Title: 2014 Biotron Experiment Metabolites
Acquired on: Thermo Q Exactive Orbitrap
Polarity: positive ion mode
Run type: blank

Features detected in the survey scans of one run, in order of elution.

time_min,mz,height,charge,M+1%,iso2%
7.71,174.1128,6.1e4,-,-,-
7.71,83.0529,5.4e4,-,-,-
7.72,194.1753,2.5e5,1,13,-
7.72,158.1177,1.6e5,-,-,-
7.72,99.0143,9.2e4,-,-,-
7.72,131.1069,9.1e4,-,-,-
7.73,73.0656,9.9e4,-,-,-
7.73,83.0413,6.5e4,-,-,-
7.74,135.0626,6.4e4,-,-,-
7.74,99.0144,1.0e5,-,-,-
7.74,130.1594,4.5e4,-,-,-
7.74,118.0503,4.0e4,-,-,-
7.75,102.0458,1.1e5,-,-,-
7.75,112.5197,4.4e4,-,-,-
7.76,358.2070,4.2e4,-,-,-
7.77,123.0551,4.0e4,-,-,-
7.77,123.0460,9.1e4,-,-,-
7.77,103.0377,8.9e4,-,-,-
7.77,83.0411,6.3e4,-,-,-
7.77,112.5202,4.6e4,-,-,-
7.79,124.0397,1.0e5,-,-,-
7.79,99.0143,9.3e4,-,-,-
7.80,83.0528,5.5e4,-,-,-
7.80,109.9902,3.6e4,-,-,-
7.81,215.1252,9.9e4,-,-,-
7.81,83.0405,5.9e4,-,-,-
7.82,416.2854,4.9e4,-,-,-
7.82,388.2535,3.8e5,1,17,-
7.82,393.2093,2.0e5,1,13,-
7.82,203.9814,4.3e4,-,-,-
7.83,371.2271,4.6e4,-,-,-
7.84,99.0144,1.1e5,-,-,-
7.84,83.0817,5.0e4,-,-,-
7.84,132.0355,3.8e4,-,-,-
7.85,224.1257,6.2e4,-,-,-
7.85,165.9943,5.1e4,-,-,-
7.87,111.1173,8.1e4,-,-,-
7.87,123.0554,4.4e4,-,-,-
7.88,136.1123,4.5e4,-,-,-
7.89,90.5074,8.6e4,-,-,-
7.89,83.0411,6.7e4,-,-,-
7.90,124.0397,1.0e5,-,-,-
7.90,90.0087,4.5e4,-,-,-
7.90,125.0601,7.1e4,-,-,-
7.90,112.5201,4.3e4,-,-,-
7.91,123.0462,1.3e5,-,-,-
7.91,114.5589,1.1e5,-,-,-
7.91,143.0607,9.3e4,-,-,-
7.91,123.5508,4.8e4,-,-,-
7.91,122.5118,4.1e4,-,-,-
7.91,89.0088,3.8e4,-,-,-
7.91,175.1442,3.8e4,-,-,-
7.92,90.5073,7.2e4,-,-,-
7.93,99.0144,1.0e5,-,-,-
7.93,112.5199,4.2e4,-,-,-
7.93,314.2176,4.1e4,-,-,-
7.93,90.0089,4.1e4,-,-,-
7.93,239.1252,4.4e4,-,-,-
7.94,402.2331,3.7e4,-,-,-
7.97,184.4858,5.1e4,-,-,-
7.97,432.2807,2.9e5,1,20,-
7.97,99.0144,8.8e4,-,-,-
7.98,437.2353,1.5e5,1,18,-
7.98,90.5073,8.5e4,-,-,-
7.99,88.5098,4.3e4,-,-,-
7.99,123.0552,4.5e4,-,-,-
7.99,236.1260,3.8e4,-,-,-
8.00,123.0461,9.1e4,-,-,-
8.00,166.1440,3.4e5,1,10,-
8.00,158.0965,2.2e5,-,-,-
8.00,103.0759,7.6e4,-,-,-
8.01,94.5460,1.0e5,-,-,-
8.02,194.1752,2.5e5,1,11,-
8.02,99.0144,1.0e5,-,-,-
8.02,238.1416,6.7e4,-,-,-
8.02,183.1019,5.9e4,-,-,-
8.02,257.0996,5.6e4,-,-,-
8.02,217.1075,4.6e4,-,-,-
8.02,90.0089,4.5e4,-,-,-
8.02,223.0943,6.1e4,-,-,-
8.03,235.1178,4.5e4,-,-,-
8.03,186.0189,7.4e4,-,-,-
8.04,90.0090,4.8e4,-,-,-
8.05,185.0237,3.7e5,-,-,-
8.05,113.0362,2.1e5,-,-,-
8.05,120.0449,1.6e5,-,-,-
8.05,83.0811,1.2e5,-,-,-
8.05,99.0143,9.4e4,-,-,-
8.05,83.0527,9.3e4,-,-,-
8.05,111.0706,3.9e4,-,-,-
8.05,273.9547,3.9e4,-,-,-
8.05,83.0451,3.7e4,-,-,-
8.06,216.1383,3.5e5,1,15,-
8.06,123.0555,4.3e4,-,-,-
8.07,283.1520,9.4e4,-,-,-
8.07,223.0127,6.9e4,-,-,-
8.07,94.5462,1.1e5,-,-,-
8.07,83.0412,7.1e4,-,-,-
8.08,111.0557,8.2e4,-,-,-
8.08,222.1490,3.7e4,-,-,-
8.08,123.0461,9.3e4,-,-,-
8.08,138.4955,8.9e4,-,-,-
8.10,251.1255,3.6e4,-,-,-
8.10,476.3080,2.0e5,1,20,-
8.10,99.0144,9.2e4,-,-,-
8.11,481.2616,1.0e5,-,-,-
8.11,153.0913,8.4e4,-,-,-
8.12,129.0548,4.1e4,-,-,-
8.12,123.0461,9.5e4,-,-,-
8.12,131.5738,5.2e4,-,-,-
8.13,112.5202,5.2e4,-,-,-
8.14,82.0228,1.5e5,-,-,-
8.15,72.0816,3.5e5,-,-,-
8.16,83.0814,7.3e4,-,-,-
8.16,99.0144,9.2e4,-,-,-
8.17,83.0527,9.1e4,-,-,-
8.17,110.0082,4.5e4,-,-,-
8.18,267.1566,5.0e4,-,-,-
8.19,123.0461,1.1e5,-,-,-
8.19,222.1100,6.8e4,-,-,-
8.21,83.0411,1.2e5,-,-,-
8.21,113.0171,9.7e4,-,-,-
8.21,83.0525,9.2e4,-,-,-
8.21,83.0773,3.8e4,-,-,-
8.22,520.3325,1.5e5,1,25,-
8.22,525.2889,7.4e4,-,-,-
8.22,129.0549,3.8e4,-,-,-
8.24,82.0228,1.6e5,-,-,-
8.24,109.1019,9.9e4,-,-,-
8.24,99.0143,8.1e4,-,-,-
8.24,83.0529,7.2e4,-,-,-
8.24,112.5202,6.7e4,-,-,-
8.24,149.0236,5.7e4,-,-,-
8.24,152.9952,4.6e4,-,-,-
8.24,167.0342,3.9e4,-,-,-
8.25,127.1122,2.0e5,-,-,-
8.26,269.1726,1.3e5,-,-,-
8.26,211.1696,5.6e4,-,-,-
8.27,83.0816,7.2e4,-,-,-
8.27,102.0624,8.7e4,-,-,-
8.28,237.1099,4.7e4,-,-,-
8.29,99.0144,8.6e4,-,-,-
8.29,83.0525,6.7e4,-,-,-
8.31,94.5461,1.2e5,-,-,-
8.31,90.0088,4.2e4,-,-,-
8.32,123.0462,1.1e5,-,-,-
8.32,569.3157,5.9e4,-,-,-
8.32,174.1493,5.0e4,-,-,-
8.33,564.3586,1.1e5,1,26,-
8.33,99.0144,8.1e4,-,-,-
8.33,312.9430,6.4e4,-,-,-
8.33,196.1309,4.7e4,-,-,-
8.33,192.9990,4.1e4,-,-,-
8.33,90.5074,8.2e4,-,-,-
8.36,192.0997,5.7e4,-,-,-
8.36,123.5508,4.7e4,-,-,-
8.36,170.1177,2.0e5,-,-,-
8.36,203.1392,9.1e4,-,-,-
8.36,169.0862,6.6e4,-,-,-
8.36,123.0555,4.4e4,-,-,-
8.36,122.5624,3.8e4,-,-,-
8.36,122.5833,3.7e4,-,-,-
8.37,188.1285,1.9e5,1,11,-
8.37,83.0810,7.6e4,-,-,-
8.37,109.5246,6.5e4,-,-,-
8.38,210.1100,6.5e4,-,-,-
8.38,102.0615,1.2e5,-,-,-
8.38,125.5299,3.7e4,-,-,-
8.39,155.5051,7.6e4,-,-,-
8.39,90.0089,3.8e4,-,-,-
8.40,89.5045,5.5e4,-,-,-
8.40,198.1490,4.2e4,-,-,-
8.41,123.0460,1.1e5,-,-,-
8.41,238.1417,8.8e4,-,-,-
8.41,196.0168,1.1e5,-,-,-
8.42,102.0074,1.1e5,-,-,-
8.42,608.3864,6.7e4,-,-,-
8.43,224.0116,2.7e5,-,-,-
8.44,276.9887,1.1e5,-,-,-
8.44,99.0144,8.6e4,-,-,-
8.45,94.5462,1.1e5,-,-,-
8.46,112.5201,5.7e4,-,-,-
8.46,90.0089,4.8e4,-,-,-
8.46,110.0332,4.1e4,-,-,-
8.46,129.0549,4.1e4,-,-,-
8.46,132.0356,3.9e4,-,-,-
8.47,91.0250,4.0e4,-,-,-
8.48,137.1328,5.9e4,-,-,-
8.49,125.0964,8.9e4,-,-,-
8.50,90.5074,8.9e4,-,-,-
8.50,213.9830,5.4e4,-,-,-
8.50,90.0088,4.3e4,-,-,-
8.50,652.4121,3.8e4,-,-,-
8.50,212.1258,1.1e5,-,-,-
8.50,337.7000,4.1e4,-,-,-
8.50,169.1225,4.1e4,-,-,-
8.51,209.0770,3.8e4,-,-,-
8.51,90.5074,8.7e4,-,-,-
8.51,209.1151,4.8e4,-,-,-
8.51,90.0089,3.7e4,-,-,-
8.52,94.5468,1.1e5,-,-,-
8.52,235.0942,8.4e4,-,-,-
8.52,173.1173,7.8e4,-,-,-
8.53,123.0555,4.2e4,-,-,-
8.53,164.9303,3.9e4,-,-,-
8.53,265.1411,3.7e4,-,-,-
8.53,99.0143,8.5e4,-,-,-
8.53,259.0503,6.1e4,-,-,-
8.53,251.1856,5.8e4,-,-,-
8.53,258.1702,5.4e4,-,-,-
8.53,119.1072,4.7e4,-,-,-
8.53,204.0976,4.3e4,-,-,-
8.53,169.0762,4.0e4,-,-,-
8.54,210.0895,1.2e5,-,-,-
8.54,102.0068,1.1e5,-,-,-
8.55,273.1675,1.3e5,-,-,-
8.55,83.0409,8.6e4,-,-,-
8.55,110.0083,3.9e4,-,-,-
8.55,195.1185,1.6e5,-,-,-
8.56,252.1569,7.5e4,-,-,-
8.56,131.0111,4.1e4,-,-,-
8.56,89.0088,3.9e4,-,-,-
8.57,104.5324,6.9e4,-,-,-
8.57,115.5225,4.9e4,-,-,-
8.57,122.5834,4.1e4,-,-,-
8.57,217.1911,2.3e5,1,15,-
8.57,155.1068,1.1e5,-,-,-
8.57,187.0968,7.1e4,-,-,-
8.58,103.0324,2.0e5,-,-,-
8.58,174.9992,1.1e5,-,-,-
8.58,99.0144,8.8e4,-,-,-
8.58,163.0461,2.3e5,-,-,-
8.58,359.7134,4.9e4,-,-,-
8.58,112.5202,4.9e4,-,-,-
8.58,357.2359,4.5e4,-,-,-
8.60,99.0144,8.4e4,-,-,-
8.60,83.0530,7.5e4,-,-,-
8.61,195.9936,2.2e5,-,-,-
8.61,146.5705,5.8e4,-,-,-
8.61,91.0252,5.3e4,-,-,-
8.62,102.0069,1.3e5,-,-,-
8.62,224.1858,3.6e4,-,-,-
8.62,229.1409,1.8e5,1,13,-
8.62,164.0672,3.9e4,-,-,-
8.63,296.9706,1.4e5,-,-,-
8.63,260.0106,7.2e4,-,-,-
8.63,245.9451,5.7e4,-,-,-
8.63,207.1593,9.9e4,-,-,-
8.63,90.0089,3.8e4,-,-,-
8.63,252.2169,3.7e4,-,-,-
8.64,90.5074,9.9e4,-,-,-
8.64,228.0076,3.9e4,-,-,-
8.66,106.0294,7.6e4,-,-,-
8.66,123.0552,3.8e4,-,-,-
8.66,381.7265,3.6e4,-,-,-
8.66,285.1306,7.4e4,-,-,-
8.66,162.0021,5.7e4,-,-,-
8.67,379.2486,4.3e4,-,-,-
8.67,148.0521,9.6e4,-,-,-
8.68,99.0144,7.8e4,-,-,-
8.68,251.1255,3.8e4,-,-,-
8.68,168.5655,7.6e4,-,-,-
8.68,283.1518,3.7e4,-,-,-
8.69,101.5284,3.8e4,-,-,-
8.70,94.5460,1.3e5,-,-,-
8.70,265.1409,5.6e4,-,-,-
8.70,167.1069,4.2e4,-,-,-
8.70,90.0089,3.7e4,-,-,-
8.71,123.0544,3.8e4,-,-,-
8.72,128.1073,1.0e5,-,-,-
8.72,90.5073,8.8e4,-,-,-
8.72,112.5202,5.6e4,-,-,-
8.73,401.2622,4.6e4,-,-,-
8.74,94.5465,1.2e5,-,-,-
8.74,83.0811,8.2e4,-,-,-
8.74,166.1227,3.9e4,-,-,-
8.75,227.1642,8.7e4,-,-,-
8.75,162.0021,4.6e4,-,-,-
8.75,283.2268,4.0e4,-,-,-
8.76,102.5332,3.9e5,-,-,-
8.76,267.1566,3.2e5,1,15,-
8.76,295.1517,4.1e4,-,-,-
8.76,82.0228,1.6e5,-,-,-
8.76,83.0410,8.0e4,-,-,-
8.76,112.5202,6.2e4,-,-,-
8.76,122.5117,3.7e4,-,-,-
8.76,271.1151,3.6e4,-,-,-
8.77,129.0549,3.8e4,-,-,-
8.79,94.5463,1.2e5,-,-,-
8.81,142.1229,7.3e4,-,-,-
8.81,111.0520,4.2e4,-,-,-
8.81,122.5622,3.8e4,-,-,-
8.81,361.1915,3.6e4,-,-,-
8.82,99.0144,8.0e4,-,-,-
8.82,90.0089,4.4e4,-,-,-
8.83,104.5320,4.2e4,-,-,-
8.83,363.2377,6.5e4,-,-,-
8.84,83.5175,7.4e4,-,-,-
8.84,91.0283,2.2e5,-,-,-
8.84,102.0068,1.1e5,-,-,-
8.84,169.1337,6.3e4,-,-,-
8.84,127.0870,5.3e4,-,-,-
8.84,91.0251,4.4e4,-,-,-
8.85,94.5462,1.1e5,-,-,-
8.85,335.0829,8.2e4,-,-,-
8.85,214.1439,4.6e4,-,-,-
8.85,132.0356,4.5e4,-,-,-
8.85,167.0834,3.3e5,1,8,-
8.85,236.1259,1.2e5,-,-,-
8.85,102.0623,1.2e5,-,-,-
8.85,99.0144,9.3e4,-,-,-
8.85,83.0420,7.3e4,-,-,-
8.85,241.1049,7.0e4,-,-,-
8.85,103.0345,4.7e4,-,-,-
8.85,102.0132,4.5e4,-,-,-
8.86,213.1214,1.6e5,-,-,-
8.86,191.1155,1.3e5,1,15,-
8.86,162.0020,4.7e4,-,-,-
8.86,127.0868,5.4e4,-,-,-
8.86,237.0200,4.4e4,-,-,-
8.87,199.1328,3.9e4,-,-,-
8.88,83.0407,9.4e4,-,-,-
8.88,323.2190,5.5e4,-,-,-
8.88,183.9892,6.2e4,-,-,-
8.89,91.0251,3.9e4,-,-,-
8.90,102.0231,1.0e5,-,-,-
8.90,83.0525,6.9e4,-,-,-
8.90,167.5576,4.3e4,-,-,-
8.90,89.0088,3.7e4,-,-,-
8.91,123.5508,5.4e4,-,-,-
8.92,102.0078,1.1e5,-,-,-
8.92,112.5202,5.3e4,-,-,-
8.92,100.5107,3.8e4,-,-,-
8.92,208.1911,1.0e5,-,-,-
8.93,180.1595,2.2e5,-,-,-
8.93,107.0708,1.5e5,-,-,-
8.93,102.0457,1.5e5,-,-,-
8.93,142.0703,1.4e5,-,-,-
8.93,140.0547,6.9e4,-,-,-
8.93,89.0605,6.3e4,-,-,-
8.93,103.5325,5.6e4,-,-,-
8.93,122.5624,5.0e4,-,-,-
8.93,122.5832,4.4e4,-,-,-
8.93,110.0331,4.1e4,-,-,-
8.93,171.1020,3.6e4,-,-,-
8.93,94.5465,1.2e5,-,-,-
8.93,127.0869,5.3e4,-,-,-
8.93,90.0088,4.7e4,-,-,-
8.93,162.0021,4.2e4,-,-,-
8.93,110.0083,4.1e4,-,-,-
8.94,104.5324,6.7e4,-,-,-
8.94,146.4996,4.4e4,-,-,-
8.94,83.0810,1.0e5,-,-,-
8.94,99.0144,8.3e4,-,-,-
8.96,252.1568,9.2e4,-,-,-
8.96,217.9985,6.4e4,-,-,-
8.96,160.5680,6.2e4,-,-,-
8.96,212.1648,4.1e4,-,-,-
8.96,83.0409,9.3e4,-,-,-
8.96,123.0409,6.0e4,-,-,-
8.97,102.0070,1.2e5,-,-,-
8.97,210.1464,6.3e4,-,-,-
8.97,188.1647,8.5e4,-,-,-
8.98,90.5073,1.0e5,-,-,-
8.99,208.1311,6.7e4,-,-,-
8.99,186.1490,4.7e4,-,-,-
9.00,202.1439,7.1e4,-,-,-
9.00,245.1385,5.7e4,-,-,-
9.01,112.5202,5.0e4,-,-,-
9.01,110.0510,3.7e4,-,-,-
9.02,180.0447,1.2e5,-,-,-
9.02,130.5095,3.2e5,-,-,-
9.02,109.5222,3.2e5,-,-,-
9.02,94.5466,1.3e5,-,-,-
9.02,90.5073,9.1e4,-,-,-
9.02,99.0144,7.0e4,-,-,-
9.03,123.5508,6.7e4,-,-,-
9.03,122.5834,4.0e4,-,-,-
9.04,111.5197,1.0e5,-,-,-
9.04,271.1152,6.2e4,-,-,-
9.05,127.0870,4.6e4,-,-,-
9.05,132.0355,5.0e4,-,-,-
9.06,194.1180,9.2e4,-,-,-
9.06,262.1653,7.7e4,-,-,-
9.06,257.1362,3.8e4,-,-,-
9.06,217.1075,3.0e5,1,12,-
9.06,253.1775,1.3e5,-,-,-
9.06,169.0574,9.4e4,-,-,-
9.06,234.1340,8.8e4,-,-,-
9.06,213.1851,7.2e4,-,-,-
9.06,195.1746,6.1e4,-,-,-
9.06,129.0549,3.9e4,-,-,-
9.07,177.1640,4.1e4,-,-,-
9.07,102.0076,1.3e5,-,-,-
9.07,91.0251,3.8e4,-,-,-
9.08,70.0132,1.3e5,-,-,-
9.08,206.1154,3.6e5,1,11,-
9.08,191.0409,5.9e4,-,-,-
9.08,229.1911,4.9e4,-,-,-
9.08,309.2273,4.5e4,-,-,-
